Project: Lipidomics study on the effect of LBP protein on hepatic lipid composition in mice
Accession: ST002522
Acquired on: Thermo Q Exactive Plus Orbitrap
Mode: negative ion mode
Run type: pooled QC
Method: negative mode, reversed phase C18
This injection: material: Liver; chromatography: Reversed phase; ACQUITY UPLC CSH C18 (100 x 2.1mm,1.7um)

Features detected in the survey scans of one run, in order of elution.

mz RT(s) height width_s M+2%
830.5870 814 5.0e5 7 -
857.6706 814 4.5e5 6 -
854.5886 814 4.0e5 7 -
1057.6308 814 3.0e5 11 -
828.5700 814 2.9e5 8 -
301.5429 814 2.1e5 10 -
742.5364 814 2.1e5 8 -
790.5367 814 1.5e5 10 -
1009.5805 814 1.2e5 14 -
1072.5978 814 1.0e5 12 -
361.1610 814 1.0e5 23 -
232.9298 814 8.7e4 27 -
745.4801 814 7.8e4 48 -
1063.6485 816 9.2e5 14 17
1131.6336 816 4.4e5 7 -
728.6374 816 3.8e5 6 -
985.6335 816 3.1e5 14 -
1125.6183 816 2.1e5 12 -
1199.6220 816 2.1e5 11 -
1141.5893 816 1.7e5 14 -
987.6340 816 1.6e5 7 -
1011.6364 816 1.4e5 16 -
1001.6144 816 1.0e5 15 -
1133.6399 816 8.2e4 21 -
1069.6011 816 8.1e4 12 -
1209.5775 816 7.8e4 21 -
1079.6232 816 7.7e4 19 -
872.6785 817 8.4e5 7 15
698.6271 817 4.6e5 6 -
1053.6197 817 1.5e5 15 -
712.6401 817 1.2e5 10 -
1193.6031 817 8.7e4 21 -
1267.6087 817 7.7e4 6 -
862.6496 818 1.4e5 6 -
229.8724 818 8.5e4 8 -
800.6138 820 5.6e5 12 15
736.5079 820 2.0e5 5 -
276.7974 820 1.6e5 5 -
868.6006 820 1.3e5 12 -
211.8810 820 1.2e5 5 -
